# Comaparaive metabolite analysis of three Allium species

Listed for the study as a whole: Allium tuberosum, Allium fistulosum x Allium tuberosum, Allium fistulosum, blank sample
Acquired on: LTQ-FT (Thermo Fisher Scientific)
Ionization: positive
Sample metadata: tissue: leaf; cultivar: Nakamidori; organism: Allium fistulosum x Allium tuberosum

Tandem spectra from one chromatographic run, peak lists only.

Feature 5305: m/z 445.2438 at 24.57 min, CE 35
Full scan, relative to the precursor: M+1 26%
255.1856/21.2|315.2301/12.4|341.1066/43.4|343.2184/13.8|358.8657/16.6|387.0487/15.5|396.9857/15.3|403.2912/11.0|409.3875/11.1|414.1429/13.5|418.4152/12.2|427.0165/57.8|428.9762/100.0|429.9400/97.7

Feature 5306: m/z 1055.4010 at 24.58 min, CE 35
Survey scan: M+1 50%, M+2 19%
327.2679/34.9|491.9971/72.8|644.9377/43.9|710.2949/50.1|833.6392/29.2|875.2867/75.0|893.0472/39.7|965.2144/29.3|986.8762/27.8|1009.4922/60.8|1011.2827/23.7|1018.1006/37.3|1020.4088/100.0|1025.2087/61.5

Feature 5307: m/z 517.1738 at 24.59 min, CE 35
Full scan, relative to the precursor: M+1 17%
277.0212/2.1|311.0754/3.2|412.9885/4.6|431.1410/11.7|473.0975/100.0

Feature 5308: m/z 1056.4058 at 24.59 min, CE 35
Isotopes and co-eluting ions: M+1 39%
595.1304/40.3|609.6421/28.1|683.1801/34.2|763.5220/32.7|812.8948/25.3|831.5663/29.9|865.3849/30.9|894.2527/34.0|933.4281/27.7|975.2520/57.6|991.7528/25.8|996.9558/66.2|1038.2062/100.0|1040.2418/55.8

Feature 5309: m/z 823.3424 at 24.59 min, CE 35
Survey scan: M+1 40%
506.2142/13.0|537.9897/35.8|575.1438/10.8|629.1888/12.1|633.3259/11.6|643.1943/38.4|661.1986/96.2|700.4052/11.0|737.2292/19.3|773.1721/13.7|779.0201/18.3|791.1599/41.1|804.4776/17.5|805.2681/100.0

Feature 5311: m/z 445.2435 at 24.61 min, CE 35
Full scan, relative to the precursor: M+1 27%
281.1735/9.8|283.0741/18.4|293.1491/9.8|346.1852/9.5|380.1918/10.0|397.1905/13.3|401.0803/12.7|404.4175/10.3|413.1378/19.5|422.3690/10.5|426.8654/59.8|428.9344/100.0|430.0051/26.3|435.6566/10.0

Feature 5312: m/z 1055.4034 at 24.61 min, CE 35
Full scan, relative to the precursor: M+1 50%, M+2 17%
658.1071/22.5|829.1520/22.7|844.7997/24.9|875.9313/23.5|884.3527/34.5|893.3853/100.0|931.9762/22.0|956.0365/55.8|1009.7017/46.1|1011.6274/51.8|1023.3230/90.1|1028.5940/28.6|1037.2177/58.1|1037.8601/41.7

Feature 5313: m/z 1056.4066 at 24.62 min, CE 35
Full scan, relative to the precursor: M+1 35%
704.7833/43.8|736.4026/52.4|750.5977/49.9|819.5712/48.1|820.3555/44.2|844.1332/50.0|868.9038/45.2|881.6594/49.4|894.4470/100.0|908.9878/69.8|915.0039/39.9|948.7909/35.8|997.4578/53.2|1024.9143/38.1

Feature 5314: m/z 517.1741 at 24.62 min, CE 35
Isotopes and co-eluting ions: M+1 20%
311.1452/3.5|413.0444/4.1|431.1678/12.5|473.1456/100.0

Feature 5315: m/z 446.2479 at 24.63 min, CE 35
357.0874/13.1|358.7122/13.2|384.0705/20.0|386.4694/19.4|400.9685/17.2|402.1461/14.2|404.3811/40.6|414.2149/14.3|418.4657/16.8|428.3704/39.0|429.2388/40.6|430.0463/100.0|431.0528/39.0|432.2922/17.2

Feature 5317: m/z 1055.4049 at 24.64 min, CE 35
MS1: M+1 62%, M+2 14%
480.2733/55.2|518.4780/47.6|522.0645/37.0|613.6201/28.9|731.6129/45.1|757.2466/32.1|818.6423/55.5|893.2142/100.0|894.0094/45.9|922.7391/31.7|965.5098/63.2|1005.3843/31.6|1023.2173/82.2|1037.3254/75.3

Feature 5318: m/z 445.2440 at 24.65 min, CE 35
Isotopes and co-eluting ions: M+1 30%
325.2567/9.2|337.3046/7.2|341.1688/22.4|385.0174/14.3|386.1617/7.4|387.2087/9.4|401.2826/26.0|414.0301/15.7|415.1320/7.5|416.9047/16.1|427.0988/39.3|429.0453/100.0|430.0644/19.1|436.3216/17.5

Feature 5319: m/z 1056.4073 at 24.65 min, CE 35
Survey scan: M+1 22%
492.3554/33.5|646.4871/31.2|740.1238/35.1|819.3727/32.1|921.6915/43.2|923.7100/100.0|940.3748/40.8|950.3118/40.2|960.0316/68.7|987.3630/25.6|996.7971/71.1|1005.7323/23.4|1024.1392/36.3|1038.2874/45.9

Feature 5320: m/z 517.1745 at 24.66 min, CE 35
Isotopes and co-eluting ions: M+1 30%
311.0374/3.8|413.1134/7.5|431.1620/19.3|473.0318/100.0

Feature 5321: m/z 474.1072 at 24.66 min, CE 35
258.9731/21.4|288.1492/23.2|311.1794/100.0|312.1577/61.8|412.0083/18.7|412.8290/36.0|427.9837/21.6|429.0680/18.1|430.0753/38.7|437.0424/19.2|438.0214/19.2|455.3160/46.1|456.0974/44.5|457.8827/46.6

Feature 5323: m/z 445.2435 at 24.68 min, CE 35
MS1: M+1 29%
340.8828/12.8|355.1547/7.0|398.1168/7.0|399.1328/15.2|402.3092/7.8|413.0148/9.2|414.0072/8.9|415.2002/8.3|417.2848/8.1|427.1749/29.4|428.1113/10.2|429.1033/100.0|430.0497/20.6|435.8073/7.5

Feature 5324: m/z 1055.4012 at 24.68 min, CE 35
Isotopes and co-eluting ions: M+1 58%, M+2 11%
371.1506/28.3|523.2755/31.8|613.3035/100.0|645.2761/65.4|667.3820/24.3|722.3622/25.9|845.4908/32.6|893.2266/42.4|935.5752/26.9|964.7917/81.8|969.3610/30.2|974.6079/27.5|1023.2816/39.4|1033.4324/62.0

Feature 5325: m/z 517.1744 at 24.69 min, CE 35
311.1367/2.9|413.0378/7.1|431.1309/24.9|473.0934/100.0

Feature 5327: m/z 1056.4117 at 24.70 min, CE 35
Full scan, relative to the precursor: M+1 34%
580.4835/49.7|710.1960/67.5|733.0182/36.9|787.3839/28.7|869.7975/48.9|895.6208/34.2|938.6923/26.2|939.6935/27.6|976.4305/32.5|996.5963/58.7|1019.8403/55.6|1029.2256/25.4|1032.0437/49.9|1038.1824/100.0

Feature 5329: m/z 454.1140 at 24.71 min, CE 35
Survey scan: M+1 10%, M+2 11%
179.1118/8.7|202.0299/8.1|219.0934/100.0|251.1675/10.5|273.1733/2.4|308.0622/10.2|324.9216/36.4|330.0544/2.1|348.1311/56.6|379.0040/7.7|380.1276/6.0

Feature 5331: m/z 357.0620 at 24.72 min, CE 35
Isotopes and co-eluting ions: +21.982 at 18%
325.0515/11.3|339.0817/100.0|341.0142/14.0

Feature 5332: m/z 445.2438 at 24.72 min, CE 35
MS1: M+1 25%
262.9860/11.5|270.1555/10.9|283.1071/18.2|340.8203/14.8|378.7977/15.0|389.0570/13.6|399.1252/13.3|399.9917/9.9|409.2187/11.6|417.0800/14.6|427.1194/50.7|428.8796/100.0|430.1070/23.0|431.1458/14.1

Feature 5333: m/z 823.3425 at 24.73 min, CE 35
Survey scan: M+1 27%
508.2666/14.7|538.1153/15.0|629.0320/18.3|633.2360/27.7|643.2321/34.5|661.2148/100.0|773.3511/19.4|779.1763/14.5|782.2174/22.8|786.8655/26.0|790.5499/26.9|791.2446/13.9|804.1945/18.3|805.1172/57.7

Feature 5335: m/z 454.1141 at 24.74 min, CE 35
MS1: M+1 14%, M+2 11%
179.0317/7.8|202.1163/7.2|219.1283/100.0|251.0594/10.8|273.2360/2.1|308.2040/10.4|324.3329/2.0|324.9837/38.7|330.0468/2.1|348.1287/57.4|379.0086/6.5|380.0858/4.9

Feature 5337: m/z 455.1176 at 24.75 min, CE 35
179.0737/10.5|180.1144/4.7|202.0650/8.6|219.1222/100.0|220.0887/60.6|251.0845/10.5|252.1387/6.1|308.1219/9.2|309.0999/8.1|324.9133/34.7|325.9421/35.2|348.1511/39.5|349.1569/59.9|380.0349/12.6

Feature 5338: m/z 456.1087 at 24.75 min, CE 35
179.0705/9.4|202.1369/7.9|219.0727/100.0|220.0444/43.3|221.0684/34.5|253.1242/7.4|308.0159/9.2|325.0294/18.8|325.9604/31.3|326.9244/33.3|348.0834/40.9|349.0743/40.9|350.1757/24.7|381.0012/10.6

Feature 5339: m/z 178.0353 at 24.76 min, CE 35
109.1045/2.3|125.0842/3.2|132.0028/5.3|137.0240/5.0|145.0963/13.2|146.0182/100.0|147.0824/3.1|150.1955/9.3|156.9918/48.7|159.9427/16.5|165.8118/10.2|168.9640/21.6|169.8443/3.8

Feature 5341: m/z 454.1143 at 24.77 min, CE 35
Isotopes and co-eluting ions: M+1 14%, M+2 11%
162.1035/2.3|179.0599/9.9|202.1437/7.8|219.0737/100.0|251.1374/8.1|308.1405/7.9|324.8565/35.1|330.0352/2.6|348.0724/58.8|378.9346/7.0|380.0609/6.4|436.1989/2.2

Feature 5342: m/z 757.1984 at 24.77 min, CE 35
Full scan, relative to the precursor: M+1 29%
287.1513/100.0|309.1436/22.7|328.9618/11.7|437.9934/12.3|449.0147/51.0|516.5434/24.5|559.0959/59.3|559.7519/12.4|585.9418/56.8|595.2748/29.0|665.9357/16.0|666.9103/16.6|738.4671/20.0|743.1059/26.2

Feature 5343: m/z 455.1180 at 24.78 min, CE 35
179.1357/8.2|202.1002/7.7|219.0692/100.0|220.1433/24.3|251.0544/8.9|252.1494/2.6|308.1086/11.0|324.9344/44.0|325.9909/14.8|348.1343/55.2|349.2198/24.8|378.9880/6.0|380.0413/6.1|381.0724/2.6

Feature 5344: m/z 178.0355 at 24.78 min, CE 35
88.0899/7.4|122.1120/3.9|132.1407/2.5|137.0372/2.9|145.1197/18.7|146.1290/100.0|150.0459/4.6|156.9415/78.0|160.0551/19.1|165.8255/15.3

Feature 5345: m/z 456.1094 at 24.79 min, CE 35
179.1147/9.0|202.1642/7.2|219.0729/100.0|220.0797/38.6|221.0662/35.0|308.1281/9.3|325.0507/17.0|325.9784/28.8|326.9673/32.6|348.0508/42.9|349.0911/38.8|350.1633/22.5|380.0228/8.8|380.9292/9.4

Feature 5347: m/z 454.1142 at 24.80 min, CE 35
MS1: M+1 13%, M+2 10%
162.0071/2.7|179.0647/8.1|202.0440/7.3|219.1143/100.0|251.1091/9.4|273.1152/2.7|308.1643/10.7|324.3375/2.7|324.9722/36.4|348.2014/57.8|378.9775/8.6|380.0945/5.7

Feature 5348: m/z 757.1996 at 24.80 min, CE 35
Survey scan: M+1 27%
287.1339/100.0|308.9241/58.1|332.3992/25.9|449.1317/38.2|473.1694/25.1|559.2604/69.5|576.5236/41.1|585.6069/88.8|593.1746/43.3|594.4029/72.1|595.3243/32.4|653.1219/46.9|675.8113/44.3|738.6823/52.7

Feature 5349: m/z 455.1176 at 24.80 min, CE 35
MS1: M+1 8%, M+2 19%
179.0697/9.0|202.1377/5.2|203.1901/4.6|219.0712/100.0|220.0624/52.9|251.1245/9.5|252.1552/5.9|308.0413/7.5|309.0560/7.1|324.9939/31.5|326.0333/27.9|348.1028/36.6|349.0879/48.9|380.0449/10.0

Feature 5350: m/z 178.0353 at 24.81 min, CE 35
88.0845/11.6|132.1555/2.4|134.1770/2.8|137.0614/9.0|146.0924/100.0|149.1655/4.9|151.1866/2.5|157.0480/89.0|159.9597/17.4|160.9922/4.6|163.1311/4.0

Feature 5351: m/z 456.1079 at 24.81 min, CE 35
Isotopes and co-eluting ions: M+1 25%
179.1871/9.9|202.1884/6.4|219.1036/100.0|220.1220/33.9|221.0831/36.7|308.1738/9.3|324.9185/10.7|325.9151/30.1|326.9760/33.6|348.0755/39.3|349.1718/39.7|350.1196/25.2|380.0221/7.9|381.0598/10.1

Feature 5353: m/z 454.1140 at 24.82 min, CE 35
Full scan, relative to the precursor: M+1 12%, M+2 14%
179.0770/10.5|202.1634/8.2|219.1955/100.0|251.1512/9.5|308.0667/10.6|324.3788/3.6|325.0384/39.2|330.1400/2.1|348.1296/62.2|379.0088/7.8|380.1501/5.8

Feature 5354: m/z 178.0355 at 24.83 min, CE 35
88.1228/3.4|121.0803/3.5|135.0935/2.5|137.0228/3.9|144.9674/11.3|146.0511/100.0|148.0558/6.1|149.0784/3.5|150.0699/12.1|157.0117/92.6|157.8215/9.7|160.0707/16.1|163.0354/6.8|169.8031/11.5

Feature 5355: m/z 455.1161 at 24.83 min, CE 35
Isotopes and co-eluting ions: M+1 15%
179.0711/10.4|202.0267/7.7|219.1273/100.0|220.1203/36.2|251.0667/9.8|252.1655/3.9|308.0576/11.5|309.0730/4.2|324.9869/44.1|325.9618/21.2|348.1352/52.6|349.2026/34.3|379.0382/5.8|380.0469/9.3

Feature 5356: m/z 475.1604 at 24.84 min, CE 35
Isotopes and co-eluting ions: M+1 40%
227.1693/20.0|289.1345/35.5|321.0133/7.3|331.1484/9.9|339.1907/22.5|389.1339/11.5|393.8764/19.0|401.9285/14.2|415.1312/100.0|429.0567/5.9|431.1574/25.3|442.9123/9.9|457.2670/26.5|459.8707/6.7

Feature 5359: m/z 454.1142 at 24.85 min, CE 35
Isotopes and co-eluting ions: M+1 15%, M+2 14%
179.1176/9.4|202.1046/6.7|219.0915/100.0|251.0715/9.5|273.1823/2.3|308.0469/10.5|324.9025/37.2|330.0788/2.5|348.1044/55.6|379.0518/7.6|380.1475/5.3

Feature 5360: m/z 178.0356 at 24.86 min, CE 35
88.0474/11.4|121.0541/6.2|122.0549/2.9|132.0775/5.4|133.9733/7.3|137.0874/5.2|144.1520/2.2|146.0327/100.0|150.1099/5.1|157.0494/76.5|159.9476/14.0|165.8085/19.8|169.8785/9.8

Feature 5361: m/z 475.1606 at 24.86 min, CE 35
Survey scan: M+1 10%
227.2522/14.5|289.2376/26.3|339.0710/11.2|368.7438/8.9|388.9700/18.1|394.1396/16.4|402.0171/7.3|415.1376/100.0|428.9971/6.7|431.2662/43.7|442.3020/11.8|456.3671/6.9|457.1969/21.5|458.8332/11.0

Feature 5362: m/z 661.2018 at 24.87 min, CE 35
413.1946/12.3|422.0664/58.8|485.0071/29.5|498.7542/32.2|502.9089/58.2|566.0397/13.1|575.0922/77.5|579.2545/12.6|579.9907/40.6|584.0331/100.0|617.2693/14.8|641.9227/12.1|642.9692/17.9|645.0663/13.0

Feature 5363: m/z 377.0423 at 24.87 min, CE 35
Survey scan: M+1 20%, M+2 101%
307.9979/34.8|309.0068/100.0

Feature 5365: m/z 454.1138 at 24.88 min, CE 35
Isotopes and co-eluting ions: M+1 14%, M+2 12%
162.0573/2.3|179.1813/10.7|202.1664/9.4|219.0558/100.0|251.1322/11.2|308.1808/10.3|324.9706/35.8|330.2285/2.8|348.1288/58.9|378.9814/7.9|380.0564/5.3|435.9060/2.3

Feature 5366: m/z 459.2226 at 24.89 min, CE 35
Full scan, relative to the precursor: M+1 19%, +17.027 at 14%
175.2269/45.6|193.1627/35.3|211.0555/100.0|373.9267/11.8|399.1489/14.5|414.3454/14.5|423.2049/12.8|431.1927/12.5|440.9874/62.8|441.9758/38.9|442.9641/47.4|444.1004/15.5|450.0293/13.1|451.1297/12.5

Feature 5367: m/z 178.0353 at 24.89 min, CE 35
81.0785/2.9|91.0850/3.2|121.1533/10.2|122.0406/2.8|137.0368/6.9|145.0097/20.1|146.0104/100.0|148.0849/6.6|150.0827/4.2|157.0837/92.0|160.0694/14.6|163.0745/2.4|165.8175/51.0

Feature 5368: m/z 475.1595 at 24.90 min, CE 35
227.0779/14.1|251.2615/8.0|289.2777/12.0|339.1096/17.8|385.1079/14.2|389.2032/17.7|394.0287/20.4|401.8841/20.5|415.0318/100.0|429.0499/19.9|431.2049/62.7|457.1258/84.4|458.5505/8.1|459.6731/7.8

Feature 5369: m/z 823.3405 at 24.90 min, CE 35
508.2035/11.9|538.1620/8.6|611.1518/16.1|629.1328/10.4|642.6797/7.8|643.2887/10.7|660.1372/11.6|661.2097/100.0|700.3792/5.4|790.2305/6.6|791.1896/24.5|804.4719/16.2|805.2386/54.4|807.0051/8.6

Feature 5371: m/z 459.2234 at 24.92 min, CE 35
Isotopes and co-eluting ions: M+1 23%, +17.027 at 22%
211.1279/76.5|388.6874/21.5|394.1863/18.3|397.0811/29.3|399.2108/36.4|413.1526/72.0|414.7704/56.7|418.1187/17.6|423.0066/29.5|426.9916/18.8|431.2469/23.8|441.0707/100.0|443.0662/85.4|444.1452/39.1

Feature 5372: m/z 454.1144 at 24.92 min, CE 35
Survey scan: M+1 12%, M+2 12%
162.1535/2.9|179.1481/8.8|202.1364/8.0|219.1799/100.0|251.1727/10.6|308.1715/12.1|325.0008/40.1|330.1525/2.7|348.0815/55.8|379.0669/8.7|380.1234/5.7|435.9628/2.3

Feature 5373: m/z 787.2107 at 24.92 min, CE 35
287.0756/54.2|329.2050/46.4|339.0997/61.0|449.1229/100.0|517.3022/38.9|521.0823/45.5|624.6167/40.6|625.2327/94.4|628.8950/35.1|691.1571/39.5|695.0660/49.9|697.0173/40.3|744.9703/37.2|758.9473/35.1

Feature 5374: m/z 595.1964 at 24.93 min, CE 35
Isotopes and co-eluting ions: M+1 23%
310.2328/8.6|328.3177/29.0|344.0425/9.0|346.2607/100.0|347.3332/19.3|383.3425/20.6|397.3737/11.1|434.0986/34.5|507.7695/11.0|513.1671/10.4|553.9037/15.8|563.2983/7.6|576.3939/32.0|577.2329/24.6

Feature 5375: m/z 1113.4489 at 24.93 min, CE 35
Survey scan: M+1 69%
670.8514/10.5|757.3224/38.5|789.1152/16.7|865.5444/12.0|918.6926/16.8|919.3802/35.1|940.3649/19.6|951.4324/16.8|1013.6431/14.0|1035.2540/12.8|1053.0286/12.6|1063.6174/21.6|1081.3464/100.0|1095.5333/14.8

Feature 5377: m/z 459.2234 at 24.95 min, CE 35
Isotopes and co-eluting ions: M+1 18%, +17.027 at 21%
193.1861/19.3|211.1460/87.7|238.1424/14.7|327.0080/13.2|364.4278/16.8|393.0848/26.4|417.1088/15.9|420.3666/20.0|423.2827/27.4|427.8597/28.1|441.0242/78.9|442.9337/100.0|443.9495/37.3|457.1550/11.2

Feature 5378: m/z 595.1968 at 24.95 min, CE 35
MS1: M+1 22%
292.3073/16.4|328.2890/53.9|343.9058/18.3|346.1590/100.0|347.3232/15.5|383.1055/17.7|397.2185/19.6|434.2609/39.2|507.9413/20.1|513.5632/19.7|551.5654/22.5|553.8841/55.6|576.2851/50.4|577.2985/26.7

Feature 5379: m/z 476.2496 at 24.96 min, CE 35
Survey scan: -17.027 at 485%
288.2120/23.8|314.2774/39.6|394.4828/31.2|416.2131/18.5|430.2014/30.2|432.1726/88.0|434.9470/28.1|440.9784/32.9|448.4886/18.6|455.9093/19.2|458.0987/80.4|459.0433/100.0|460.9272/52.7|462.3577/31.9

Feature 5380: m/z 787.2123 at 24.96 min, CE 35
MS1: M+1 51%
287.1066/40.7|449.2244/29.7|477.4460/27.0|488.5427/30.6|538.2460/27.5|606.3746/26.9|625.2789/66.7|695.2658/31.3|701.4272/27.0|705.3911/34.2|706.0511/31.2|755.3323/39.9|763.7073/33.2|769.1300/100.0
